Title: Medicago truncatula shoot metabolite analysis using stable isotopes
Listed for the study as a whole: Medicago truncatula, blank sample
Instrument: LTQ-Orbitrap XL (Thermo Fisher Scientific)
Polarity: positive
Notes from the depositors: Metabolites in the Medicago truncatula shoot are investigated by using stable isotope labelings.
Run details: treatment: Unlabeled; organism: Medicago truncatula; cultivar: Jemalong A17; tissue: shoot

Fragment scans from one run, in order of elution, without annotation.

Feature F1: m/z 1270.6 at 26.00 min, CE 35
over 20%	666.1, 665.2, 648.4, 647.3, 584.2, 502.3, 501.1, 474.2, 473.2, 456.3, 455.3, 437.3
5 to 20%	1137.4, 633.3, 619.8, 588.0, 583.1, 565.2, 520.4, 519.1, 438.3, 428.3, 427.3, 420.4, 419.3, 410.3, 409.3, 391.2

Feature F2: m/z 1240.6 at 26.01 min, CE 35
over 20%	1222.8, 1203.2, 1163.5, 1155.7, 1099.7, 1086.9, 1085.8, 1068.7, 1059.5, 984.3, 902.7, 900.4, 879.2, 830.3, 757.2, 733.7, 732.1, 728.4, 725.3, 713.2, 685.4, 503.3, 446.1, 422.2
5 to 20%	1067.6

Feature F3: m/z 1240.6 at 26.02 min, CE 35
over 20%	1222.7, 1218.5, 1205.2, 1201.5, 1183.2, 1095.5, 1078.6, 1065.4, 973.7, 959.0, 939.4, 829.7, 827.2, 797.2, 789.4, 715.0, 665.1, 664.4, 663.6, 583.2, 565.2, 530.1, 519.1, 501.3, 483.3, 473.2, 409.1
5 to 20%	568.0

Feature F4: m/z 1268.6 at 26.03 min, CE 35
over 20%	725.5, 665.1, 647.2, 583.3, 501.3, 473.2, 455.2, 437.4, 427.4
5 to 20%	726.6, 663.4, 633.4, 629.3, 618.9, 615.3, 601.2, 588.2, 565.3, 519.5, 518.8, 500.7, 483.3, 421.4, 419.4, 411.3, 409.4, 393.5, 391.4

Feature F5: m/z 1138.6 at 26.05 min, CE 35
over 20%	976.1, 930.4, 827.3, 745.2, 647.4, 602.0, 597.3, 569.6, 501.5, 474.4, 473.1, 456.2, 455.4, 441.3, 438.4, 355.0
5 to 20%	1076.6, 1075.6, 1021.2, 737.0, 726.2, 666.2, 598.6, 484.7, 471.8, 436.5, 407.2, 375.8

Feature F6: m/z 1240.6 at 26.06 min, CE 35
over 20%	1222.7, 1221.9, 1180.0, 1037.2, 990.5, 968.9, 918.1, 872.7, 679.6, 481.6, 443.2
5 to 20%	1154.8, 1143.5, 1086.9, 1077.6, 1051.4, 1019.8, 960.3, 905.7, 817.4, 615.6, 390.4

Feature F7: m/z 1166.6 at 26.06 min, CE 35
over 20%	888.5, 887.5, 647.4, 501.3, 473.2, 455.3
5 to 20%	629.3, 601.3, 483.2, 437.3, 409.5, 393.5, 391.4
up to 5%	665.1, 633.4, 618.9, 611.4, 583.1, 565.3, 519.0, 481.3, 441.0, 439.5, 427.5, 421.2, 419.4, 411.4, 375.4

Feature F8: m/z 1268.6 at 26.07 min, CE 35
over 20%	726.4, 725.4, 664.9, 647.4, 501.3, 473.3, 455.2
5 to 20%	1177.5, 633.2, 629.3, 619.1, 601.2, 588.2, 583.2, 565.3, 519.1, 483.3, 439.4, 437.2, 427.4, 419.5, 411.5, 409.4, 393.4, 391.4, 375.4
up to 5%	663.3, 551.3

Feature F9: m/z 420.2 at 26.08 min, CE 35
over 20%	375.1, 356.9, 271.1, 253.1, 235.0
5 to 20%	399.2, 374.4, 358.1, 338.8, 254.1, 236.1, 207.2
up to 5%	403.1, 402.0, 401.0, 400.1, 383.3, 376.3, 373.1, 361.4, 355.2, 340.0, 333.2, 320.7, 315.1, 272.1, 217.1, 211.1

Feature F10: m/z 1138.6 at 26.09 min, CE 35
over 20%	752.3, 727.2, 667.3, 666.1, 665.1, 649.7, 648.4, 633.2, 519.7, 502.4, 501.2, 484.1, 474.4, 473.4, 457.3, 456.3, 455.5, 427.4, 420.5, 411.6, 393.5
5 to 20%	1114.4, 1107.3, 1094.7, 696.8, 612.4, 510.5, 392.6

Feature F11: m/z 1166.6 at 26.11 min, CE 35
over 20%	888.5, 887.4, 647.4, 501.3, 473.1, 455.4
5 to 20%	1148.5, 1075.4, 990.3, 989.4, 755.5, 583.4, 519.2, 483.3, 437.3, 427.4, 419.4, 411.4, 409.4, 391.3
up to 5%	1147.7, 1076.5, 725.3, 664.7, 618.9, 601.2, 471.0, 440.5

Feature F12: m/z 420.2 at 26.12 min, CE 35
over 20%	375.1, 357.1, 271.1, 253.0, 235.1
5 to 20%	358.0, 356.5, 339.3, 338.6, 254.1, 236.1
up to 5%	399.1, 387.4, 377.3, 376.3, 374.2, 373.3, 355.3, 339.9, 337.0, 321.0, 315.3, 272.2, 218.3, 217.1, 207.2, 188.4
